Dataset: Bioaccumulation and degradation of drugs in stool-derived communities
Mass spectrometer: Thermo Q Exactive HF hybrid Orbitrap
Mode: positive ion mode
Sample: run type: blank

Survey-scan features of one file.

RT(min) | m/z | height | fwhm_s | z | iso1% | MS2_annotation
0.42 | 278.1601 | 1.9e7 | 2 | 1 | 12 | C12H24NO6+
0.42 | 139.0755 | 1.3e7 | 2 | 1 | 8 |
0.42 | 115.0756 | 1.2e7 | 2 | - | - |
0.42 | 324.2019 | 1.1e7 | 2 | - | - |
0.42 | 461.2947 | 9.7e6 | 2 | 1 | 30 |
0.42 | 183.1017 | 9.3e6 | 2 | 1 | 9 |
0.42 | 141.0911 | 7.3e6 | 3 | - | - |
0.42 | 101.0600 | 7.0e6 | 4 | - | - |
0.42 | 276.1444 | 6.7e6 | 2 | - | - |
0.42 | 292.1756 | 6.4e6 | 2 | 1 | 12 |
0.42 | 155.1067 | 5.6e6 | 3 | - | - |
0.42 | 227.1279 | 5.5e6 | 4 | - | - |
0.42 | 125.0599 | 4.3e6 | 2 | - | - |
0.42 | 350.2176 | 4.3e6 | 3 | 1 | 20 |
0.42 | 276.1807 | 4.3e6 | 3 | - | - |
0.42 | 255.1229 | 4.3e6 | 2 | - | - |
0.42 | 320.1706 | 4.3e6 | 4 | - | - |
0.42 | 201.1123 | 4.0e6 | 2 | - | - |
0.42 | 139.1118 | 3.9e6 | 4 | - | - |
0.42 | 241.1435 | 3.7e6 | 2 | - | - |
0.42 | 364.1968 | 3.7e6 | 4 | - | - |
0.42 | 218.1388 | 3.6e6 | 2 | - | - |
0.42 | 394.2442 | 3.4e6 | 2 | 1 | 24 |
0.42 | 181.1224 | 3.4e6 | 4 | - | - |
0.42 | 215.1279 | 3.3e6 | 4 | - | - |
0.42 | 243.1229 | 3.0e6 | 2 | - | - |
0.42 | 131.0704 | 3.0e6 | 2 | - | - |
0.42 | 245.1384 | 2.9e6 | 2 | - | - |
0.42 | 181.9883 | 2.9e6 | 8 | - | - |
0.42 | 269.1385 | 2.9e6 | 4 | - | - |
0.42 | 289.1647 | 2.8e6 | 2 | - | - |
0.42 | 231.0934 | 2.8e6 | 1 | - | - |
0.42 | 350.1812 | 2.8e6 | 3 | - | - |
0.42 | 197.1173 | 2.6e6 | 4 | - | - |
0.42 | 398.2389 | 2.5e6 | 2 | 1 | 40 |
0.42 | 422.2388 | 2.5e6 | 3 | 1 | 26 |
0.42 | 165.0911 | 2.5e6 | 4 | - | - |
0.42 | 410.2391 | 2.4e6 | 2 | - | - |
0.42 | 466.2653 | 2.4e6 | 2 | - | - |
0.42 | 287.1491 | 2.1e6 | 3 | - | - |
0.42 | 294.1912 | 2.1e6 | 2 | - | - |
0.42 | 280.1756 | 2.0e6 | 2 | - | - |
0.42 | 420.2229 | 1.8e6 | 3 | - | - |
0.42 | 362.1812 | 1.8e6 | 3 | - | - |
0.42 | 237.1486 | 1.7e6 | 4 | - | - |
0.42 | 187.0965 | 1.7e6 | 2 | - | - |
0.42 | 223.1330 | 1.6e6 | 4 | - | - |
0.42 | 308.1705 | 1.6e6 | 2 | - | - |
0.42 | 264.1805 | 1.6e6 | 2 | - | - |
0.42 | 345.1911 | 1.5e6 | 4 | - | - |
0.42 | 105.0702 | 1.5e6 | 4 | - | - |
0.42 | 231.1230 | 1.4e6 | 2 | - | - |
0.42 | 259.1543 | 1.4e6 | 3 | - | - |
0.42 | 408.2594 | 1.4e6 | 3 | - | - |
0.42 | 348.1656 | 1.4e6 | 3 | - | - |
0.42 | 181.0860 | 1.3e6 | 4 | - | - |
0.42 | 291.1801 | 1.3e6 | 2 | - | - |
0.42 | 373.2223 | 1.3e6 | 2 | - | - |
0.42 | 366.2490 | 1.2e6 | 2 | - | - |
0.42 | 522.2916 | 1.1e6 | 2 | - | - |
0.42 | 331.1752 | 1.1e6 | 2 | - | - |
0.42 | 480.2808 | 1.1e6 | 2 | - | - |
0.42 | 478.2651 | 1.1e6 | 4 | - | - |
0.42 | 199.0967 | 1.0e6 | 3 | - | - |
0.42 | 329.1587 | 1.0e6 | 2 | - | - |
0.42 | 273.1335 | 9.8e5 | 2 | - | - |
0.42 | 173.1174 | 9.6e5 | 2 | - | - |
0.43 | 110.0203 | 3.3e7 | 2 | - | - |
0.43 | 336.2019 | 1.9e7 | 2 | 1 | 15 |
0.43 | 290.1600 | 1.9e7 | 2 | 1 | 13 |
0.43 | 328.9155 | 1.6e7 | 16 | 1 | 10 |
0.43 | 138.9954 | 1.2e7 | 9 | - | - |
0.43 | 287.8889 | 8.4e6 | 4 | 1 | 10 |
0.43 | 154.9903 | 5.9e6 | 3 | - | - |
0.43 | 84.0812 | 5.2e6 | 2 | - | - |
0.43 | 352.1968 | 3.5e6 | 2 | - | - |
0.43 | 111.0205 | 3.2e6 | 2 | - | - |
0.43 | 382.2438 | 3.1e6 | 2 | 1 | 34 |
0.43 | 224.0118 | 2.8e6 | 22 | - | - |
0.43 | 116.1437 | 2.7e6 | 2 | - | - |
0.43 | 110.5221 | 2.7e6 | 2 | - | - |
0.43 | 338.2175 | 2.5e6 | 2 | 1 | 31 |
0.43 | 326.9202 | 2.2e6 | 7 | - | - |
0.43 | 366.2125 | 2.0e6 | 2 | - | - |
0.43 | 352.2332 | 2.0e6 | 4 | - | - |
0.43 | 359.8189 | 1.8e6 | 4 | - | - |
0.43 | 109.0226 | 1.8e6 | 5 | - | - |
0.43 | 306.1548 | 1.7e6 | 3 | - | - |
0.43 | 422.3477 | 1.5e6 | 2 | - | - |
0.43 | 340.1968 | 1.4e6 | 2 | - | - |
0.43 | 169.9774 | 1.3e6 | 6 | - | - |
0.43 | 143.0704 | 1.1e6 | 2 | - | - |
0.43 | 285.8937 | 1.1e6 | 6 | - | - |
0.43 | 112.0182 | 1.1e6 | 6 | - | - |
0.43 | 60.0450 | 6.7e6 | 4 | - | - |
0.43 | 305.8995 | 4.3e6 | 5 | - | - |
0.43 | 88.1125 | 3.3e6 | 7 | - | - |
0.43 | 166.0977 | 1.9e6 | 2 | - | - |
0.45 | 122.0967 | 4.4e6 | 3 | 1 | 8 |
0.45 | 108.0811 | 3.0e6 | 2 | - | - | C7H10N+
